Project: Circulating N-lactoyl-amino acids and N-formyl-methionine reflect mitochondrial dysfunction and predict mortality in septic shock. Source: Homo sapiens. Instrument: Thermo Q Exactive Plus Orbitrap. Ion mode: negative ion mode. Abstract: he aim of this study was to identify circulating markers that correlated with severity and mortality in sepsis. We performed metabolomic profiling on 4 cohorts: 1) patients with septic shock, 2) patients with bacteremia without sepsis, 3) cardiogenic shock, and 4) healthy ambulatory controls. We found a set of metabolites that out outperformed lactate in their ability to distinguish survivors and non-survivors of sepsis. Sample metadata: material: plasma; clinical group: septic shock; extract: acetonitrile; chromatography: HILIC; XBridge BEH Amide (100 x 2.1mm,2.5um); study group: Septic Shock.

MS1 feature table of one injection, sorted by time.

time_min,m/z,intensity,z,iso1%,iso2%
3.94,229.145,8.9e5,1,12,-
3.94,299.077,4.5e5,-,-,-
3.94,211.047,4.1e5,-,-,-
3.94,231.064,3.0e5,-,-,-
3.94,299.161,2.1e5,-,-,-
3.94,181.124,1.8e5,-,-,-
3.94,161.082,1.6e5,-,-,-
3.94,195.087,1.5e5,-,-,-
3.94,379.153,1.4e5,-,-,-
3.94,232.119,9.0e4,-,-,-
3.94,319.047,7.6e4,-,-,-
3.94,185.046,6.5e4,-,-,-
3.94,185.082,5.2e4,-,-,-
3.94,119.045,4.6e4,-,-,-
3.94,140.913,4.6e4,-,-,-
3.94,371.106,4.6e4,-,-,-
3.96,279.099,8.0e5,1,14,-
3.96,160.062,7.2e5,-,-,-
3.96,330.138,4.1e5,-,-,-
3.96,83.050,3.1e5,-,-,-
3.96,143.035,2.3e5,-,-,-
3.96,441.213,2.1e5,-,-,-
3.96,171.041,1.8e5,-,-,-
3.96,236.057,1.6e5,-,-,-
3.96,273.092,1.6e5,-,-,-
3.96,191.073,1.5e5,-,-,-
3.96,166.080,1.2e5,-,-,-
3.96,243.992,1.0e5,-,-,-
3.96,148.991,1.0e5,-,-,-
3.96,286.003,9.9e4,-,-,-
3.96,257.044,9.2e4,-,-,-
3.96,239.104,5.7e4,-,-,-
3.96,212.057,4.9e4,-,-,-
3.96,151.051,4.8e4,-,-,-
3.96,94.030,4.5e4,-,-,-
3.98,131.071,7.7e5,-,-,-
3.98,195.041,5.2e5,-,-,-
3.98,227.129,4.8e5,1,16,-
3.98,214.109,4.5e5,-,-,-
3.98,178.018,3.5e5,-,-,-
3.98,262.003,2.4e5,-,-,-
3.98,297.146,2.3e5,-,-,-
3.98,116.018,1.7e5,-,-,-
3.98,228.028,1.4e5,-,-,-
3.98,215.068,1.3e5,-,-,-
3.98,223.039,1.3e5,-,-,-
3.98,143.108,1.3e5,-,-,-
3.98,119.017,1.2e5,-,-,-
3.98,153.019,1.1e5,-,-,-
3.98,401.182,9.5e4,-,-,-
3.98,119.947,9.0e4,-,-,-
3.98,399.130,7.6e4,-,-,-
3.98,198.954,5.3e4,-,-,-
4.00,187.073,3.2e5,-,-,-
4.00,124.002,1.9e5,-,-,-
4.00,252.979,1.9e5,-,-,-
4.00,520.140,1.6e5,-,-,-
4.00,307.991,1.4e5,-,-,-
4.00,397.127,1.2e5,-,-,-
4.00,259.119,1.1e5,-,-,-
4.00,219.088,1.0e5,-,-,-
4.00,127.001,6.3e4,-,-,-
4.00,261.134,5.0e4,-,-,-
4.02,282.990,2.6e5,-,-,-
4.02,393.050,1.3e5,-,-,-
4.02,175.061,4.8e4,-,-,-
4.04,111.020,1.0e6,-,-,-
4.04,155.010,9.7e5,-,-,-
4.04,165.019,8.1e5,-,-,-
4.04,227.104,6.6e5,-,-,-
4.04,147.030,4.6e5,-,-,-
4.04,220.065,4.5e5,-,-,-
4.04,263.094,4.0e5,-,-,-
4.04,149.046,3.6e5,-,-,-
4.04,391.034,3.2e5,-,-,-
4.04,539.250,2.5e5,-,-,-
4.04,338.089,1.6e5,-,-,-
4.04,225.077,1.4e5,-,-,-
4.04,465.138,1.3e5,-,-,-
4.04,175.098,1.1e5,-,-,-
4.04,185.022,1.1e5,-,-,-
4.04,319.067,1.1e5,-,-,-
4.04,114.056,5.7e4,-,-,-
4.06,541.265,5.1e5,-,-,-
4.06,286.074,3.7e5,-,-,-
4.06,283.119,3.1e5,1,17,-
4.06,283.130,2.9e5,-,-,-
4.06,428.957,2.6e5,-,-,-
4.06,220.976,2.5e5,-,-,-
4.06,259.013,2.0e5,-,-,-
4.06,219.068,1.9e5,-,-,-
4.06,116.051,1.2e5,-,-,-
4.06,341.088,6.2e4,-,-,-
4.08,370.999,9.5e5,-,-,-
4.08,363.166,9.2e5,-,-,-
4.08,257.035,7.8e5,-,-,-
4.08,131.035,7.5e5,-,-,-
4.08,171.027,6.9e5,-,-,-
4.08,87.045,6.8e5,-,-,-
4.08,276.077,5.7e5,-,-,-
4.08,350.001,5.3e5,-,-,-
4.08,174.038,3.7e5,-,-,-
4.08,261.041,2.3e5,-,-,-
4.08,149.993,1.7e5,-,-,-
4.08,270.975,1.5e5,-,-,-
4.10,147.045,1.0e6,-,-,-
4.10,285.146,6.3e5,-,-,-
4.10,285.062,4.7e5,-,-,-
4.10,146.983,3.3e5,-,-,-
4.10,272.098,2.5e5,-,-,-
4.10,185.076,2.3e5,-,-,-
4.10,129.019,2.3e5,-,-,-
4.10,294.135,1.5e5,-,-,-
4.10,195.066,1.1e5,-,-,-
4.10,181.062,8.4e4,-,-,-
4.12,182.066,9.9e5,-,-,-
4.12,71.014,9.9e5,-,-,-
4.12,196.048,5.9e5,-,-,-
4.12,93.039,5.4e5,-,-,-
4.12,227.033,3.9e5,-,-,-
4.12,367.105,3.8e5,-,-,-
4.12,269.088,3.5e5,-,-,-
4.12,283.030,3.5e5,-,-,-
4.12,207.058,3.4e5,-,-,-
4.12,199.038,3.0e5,-,-,-
4.12,288.986,2.8e5,-,-,-
4.12,275.114,2.6e5,-,-,-
4.12,413.145,2.5e5,-,-,-
4.12,296.043,2.5e5,-,-,-
4.12,255.088,2.4e5,-,-,-
4.12,362.182,1.4e5,-,-,-
4.12,117.034,1.4e5,-,-,-
4.12,125.001,1.3e5,-,-,-
4.12,256.119,1.1e5,-,-,-
4.12,102.064,1.0e5,-,-,-
4.12,129.092,9.7e4,-,-,-
4.12,156.067,9.4e4,-,-,-
4.14,115.020,9.1e5,-,-,-
4.14,207.078,7.7e5,-,-,-
4.14,337.057,7.1e5,-,-,-
4.14,328.152,5.9e5,-,-,-
4.14,196.082,3.8e5,-,-,-
4.14,223.082,3.2e5,-,-,-
4.14,114.024,3.0e5,-,-,-
4.14,364.128,2.8e5,-,-,-
4.14,293.034,2.3e5,-,-,-
4.14,174.077,1.9e5,-,-,-
4.14,395.015,1.6e5,-,-,-
4.14,144.045,1.5e5,-,-,-
4.14,109.041,1.5e5,-,-,-
4.14,156.013,1.4e5,-,-,-
4.14,165.069,1.4e5,-,-,-
4.14,339.054,1.1e5,-,-,-
4.16,103.006,9.6e5,-,-,-
4.16,215.054,8.0e5,-,-,-
4.16,117.056,6.9e5,-,-,-
4.16,262.987,6.9e5,-,-,-
4.16,229.069,5.4e5,-,-,-
4.16,103.045,5.3e5,-,-,-
4.16,92.065,5.2e5,-,-,-
4.16,118.031,4.0e5,-,-,-
4.16,413.010,3.8e5,-,-,-
4.16,218.064,3.7e5,-,-,-
4.16,304.013,2.9e5,-,-,-
4.16,103.053,2.9e5,-,-,-
4.16,627.375,2.6e5,-,-,-
4.16,315.075,2.0e5,-,-,-
4.16,291.089,1.9e5,-,-,-
4.16,291.996,1.2e5,-,-,-
4.16,146.061,1.1e5,-,-,-
4.18,214.077,8.8e5,-,-,-
4.18,185.043,7.9e5,-,-,-
4.18,279.087,3.9e5,-,-,-
4.18,397.150,3.9e5,-,-,-
4.18,211.073,1.7e5,-,-,-
4.18,286.149,8.4e4,-,-,-
4.20,131.071,1.1e6,-,-,-
4.20,152.035,8.6e5,-,-,-
4.20,270.008,5.5e5,-,-,-
4.20,313.057,1.8e5,-,-,-
4.20,383.148,1.2e5,-,-,-
4.20,157.087,1.0e5,-,-,-
4.22,290.068,8.1e5,-,-,-
4.22,154.062,7.4e5,-,-,-
4.22,301.074,4.8e5,-,-,-
4.22,286.062,4.4e5,-,-,-
4.22,167.013,3.9e5,-,-,-
4.22,127.040,2.6e5,-,-,-
4.22,218.049,2.3e5,-,-,-
4.22,221.006,2.3e5,-,-,-
4.22,289.072,1.9e5,-,-,-
4.22,173.082,1.6e5,-,-,-
4.22,291.990,1.3e5,-,-,-
4.22,112.017,1.1e5,-,-,-
4.22,113.055,8.8e4,-,-,-
4.22,87.020,5.8e4,-,-,-
4.22,247.076,5.7e4,-,-,-
4.22,195.033,5.7e4,-,-,-
4.24,101.061,9.5e5,-,-,-
4.24,159.078,7.0e5,-,-,-
4.24,99.009,6.9e5,-,-,-
4.24,174.017,5.3e5,-,-,-
4.24,220.976,4.6e5,-,-,-
4.24,88.997,4.1e5,-,-,-
4.24,223.098,3.9e5,-,-,-
4.24,215.104,3.4e5,-,-,-
4.24,190.072,3.0e5,-,-,-
4.24,387.074,2.3e5,-,-,-
4.24,293.014,2.3e5,-,-,-
4.24,233.085,1.8e5,-,-,-
4.24,377.090,1.8e5,-,-,-
4.24,97.030,1.7e5,-,-,-
4.24,288.966,1.5e5,-,-,-
4.24,173.057,1.5e5,-,-,-
4.24,119.947,1.4e5,-,-,-
4.24,268.801,1.3e5,-,-,-
4.24,156.042,9.8e4,-,-,-
4.24,236.104,9.4e4,-,-,-
4.24,293.176,8.6e4,-,-,-
4.24,270.798,7.6e4,-,-,-
4.24,273.171,7.1e4,-,-,-
4.24,227.202,6.9e4,-,-,-
4.24,92.975,5.6e4,-,-,-
4.24,140.047,5.6e4,-,-,-
4.24,170.057,5.5e4,-,-,-
4.24,367.130,5.0e4,-,-,-
4.24,179.108,4.8e4,-,-,-
4.26,186.077,4.7e5,-,-,-
4.26,212.091,3.4e5,-,-,-
4.26,158.082,3.1e5,-,-,-
4.26,419.230,1.7e5,-,-,-
4.26,254.104,1.5e5,-,-,-
4.26,161.082,1.4e5,-,-,-
4.26,92.006,1.4e5,-,-,-
4.26,219.088,1.3e5,-,-,-
4.26,251.129,1.1e5,-,-,-
4.26,452.077,1.0e5,-,-,-
4.26,138.020,9.2e4,-,-,-
4.26,220.971,8.9e4,-,-,-
4.26,259.155,7.0e4,-,-,-
4.26,134.047,5.6e4,-,-,-
4.26,208.845,4.8e4,-,-,-
4.26,141.031,4.7e4,-,-,-
4.28,541.266,8.7e5,1,31,-
4.28,201.054,6.2e5,-,-,-
4.28,182.049,4.7e5,-,-,-
4.28,233.078,3.2e5,-,-,-
4.28,143.046,2.2e5,-,-,-
4.28,203.051,2.2e5,-,-,-
4.28,151.061,2.1e5,-,-,-
4.28,302.055,1.9e5,-,-,-
4.28,159.056,1.7e5,-,-,-
4.28,210.089,1.6e5,-,-,-
4.28,188.093,1.5e5,-,-,-
4.28,296.074,1.2e5,-,-,-
4.28,205.108,1.1e5,-,-,-
4.28,203.046,9.7e4,-,-,-
4.28,273.135,8.1e4,-,-,-
4.28,228.065,7.7e4,-,-,-
4.28,106.041,7.0e4,-,-,-
4.28,241.108,5.5e4,-,-,-
4.28,348.149,5.4e4,-,-,-
4.30,271.155,8.1e5,-,-,-
4.30,217.977,7.3e5,-,-,-
4.30,301.021,6.0e5,-,-,-
4.30,263.095,4.5e5,-,-,-
4.30,253.108,3.7e5,1,14,-
4.30,91.051,3.6e5,-,-,-
4.30,414.058,3.0e5,-,-,-
4.30,135.895,2.6e5,-,-,-
4.30,266.105,2.3e5,-,-,-
4.30,303.018,1.8e5,-,-,-
4.30,246.008,1.7e5,-,-,-
4.30,239.129,1.3e5,-,-,-
4.30,132.900,1.1e5,-,-,-
4.30,103.015,1.0e5,-,-,-
4.30,166.080,9.1e4,-,-,-
4.30,262.098,8.9e4,-,-,-
4.30,173.987,7.6e4,-,-,-
4.30,137.892,7.1e4,-,-,-
4.30,323.135,6.7e4,-,-,-
4.30,358.980,6.6e4,-,-,-
4.30,265.108,5.8e4,-,-,-
4.30,209.067,5.6e4,-,-,-
4.30,203.056,4.4e4,-,-,-
4.32,201.088,5.7e5,-,-,-
4.32,487.132,5.7e5,1,20,-
4.32,600.168,4.6e5,-,-,-
4.32,574.092,4.5e5,1,27,-
4.32,306.058,2.9e5,-,-,-
4.32,327.024,2.7e5,-,-,-
4.32,326.074,2.1e5,-,-,-
4.32,264.091,2.0e5,-,-,-
4.32,244.060,1.9e5,-,-,-
4.32,580.112,1.6e5,-,-,-
4.32,265.044,1.5e5,-,-,-
4.32,430.034,1.5e5,-,-,-
4.32,279.039,1.5e5,-,-,-
4.32,159.030,1.2e5,-,-,-
4.32,329.021,1.1e5,-,-,-
4.32,110.025,1.0e5,-,-,-
4.32,183.041,8.9e4,-,-,-
4.32,203.093,8.6e4,-,-,-
4.32,228.132,7.7e4,-,-,-
4.32,281.036,6.3e4,-,-,-
4.32,432.032,5.3e4,-,-,-
4.34,362.084,6.3e5,-,-,-
4.34,200.104,6.1e5,1,10,-
4.34,235.003,5.7e5,-,-,-
4.34,417.213,5.4e5,1,21,-
4.34,271.130,4.3e5,-,-,-
4.34,84.951,3.1e5,-,-,-
4.34,350.039,2.2e5,-,-,-
4.34,124.023,1.2e5,-,-,-
4.34,325.066,1.1e5,-,-,-
4.34,527.213,9.8e4,-,-,-
4.34,199.171,7.7e4,-,-,-
4.34,394.029,6.7e4,-,-,-
4.34,110.036,6.4e4,-,-,-
4.34,231.087,6.0e4,-,-,-
4.34,430.005,5.6e4,-,-,-
4.34,227.044,5.2e4,-,-,-
4.36,256.077,4.0e5,1,24,-
4.36,87.045,3.3e5,-,-,-
4.36,556.178,3.1e5,-,-,-
4.36,140.010,3.1e5,-,-,-
4.36,427.085,2.2e5,-,-,-
4.36,131.046,1.9e5,-,-,-
4.36,223.073,1.7e5,-,-,-
4.36,212.002,1.7e5,-,-,-
4.36,184.013,1.2e5,-,-,-
4.36,242.049,1.1e5,-,-,-
4.36,384.080,1.0e5,-,-,-
4.36,168.013,9.0e4,-,-,-
4.36,89.053,8.9e4,-,-,-
4.36,412.039,7.3e4,-,-,-
4.36,302.066,7.2e4,-,-,-
4.36,307.007,7.1e4,-,-,-
4.36,92.064,4.9e4,-,-,-
4.36,410.060,4.6e4,-,-,-
4.38,165.005,2.9e5,-,-,-
4.38,139.026,1.8e5,-,-,-
4.38,370.068,1.6e5,-,-,-
4.38,348.086,1.6e5,-,-,-
4.38,96.021,1.5e5,-,-,-
4.38,281.099,1.2e5,-,-,-
4.38,97.005,1.0e5,-,-,-
4.38,322.077,9.9e4,-,-,-
4.38,112.999,8.8e4,-,-,-
4.38,222.089,8.0e4,-,-,-
4.38,180.034,7.7e4,-,-,-
4.38,182.045,4.6e4,-,-,-
4.38,303.029,4.4e4,-,-,-
4.40,146.046,1.0e6,-,-,-
4.40,83.025,9.7e5,1,5,-
4.40,217.053,6.4e5,-,-,-
4.40,247.063,5.7e5,-,-,-
4.40,269.140,4.9e5,1,21,-
4.40,415.198,4.4e5,1,22,-
4.40,127.040,4.2e5,-,-,-
4.40,220.063,2.8e5,-,-,-
4.40,613.360,2.4e5,1,31,-
4.40,429.177,2.1e5,-,-,-
4.40,231.068,2.1e5,-,-,-
4.40,124.002,2.0e5,-,-,-
4.40,300.040,1.7e5,-,-,-
4.40,240.975,1.5e5,-,-,-
4.40,269.036,1.3e5,-,-,-
4.40,237.113,1.3e5,-,-,-
4.40,435.199,1.2e5,-,-,-
4.40,307.090,1.2e5,-,-,-
4.40,246.067,1.1e5,-,-,-
4.40,181.123,1.0e5,-,-,-
4.40,276.091,1.0e5,-,-,-
4.40,392.076,9.3e4,-,-,-
4.40,271.033,8.7e4,-,-,-
4.40,219.066,8.4e4,-,-,-
4.40,170.083,8.1e4,-,-,-
4.40,231.099,7.0e4,-,-,-
4.40,328.056,5.4e4,-,-,-
4.40,115.015,4.5e4,-,-,-
4.40,298.933,4.4e4,-,-,-
4.42,303.072,1.0e6,1,12,-
4.42,252.065,9.3e5,1,9,37
4.42,225.113,8.1e5,1,13,-
4.42,147.066,7.8e5,1,5,-
4.42,261.029,5.8e5,-,-,-
4.42,155.108,3.7e5,-,-,-
4.42,286.039,3.3e5,-,-,-
4.42,158.082,2.8e5,-,-,-
4.42,301.057,1.6e5,-,-,-
4.42,176.994,1.5e5,-,-,-
4.42,170.068,1.4e5,-,-,-
4.42,279.083,1.2e5,-,-,-
4.42,180.981,1.2e5,-,-,-
4.42,273.146,7.4e4,-,-,-
4.42,335.045,7.2e4,-,-,-
4.42,177.077,7.1e4,-,-,-
4.42,318.101,7.1e4,-,-,-
4.42,377.146,6.1e4,-,-,-
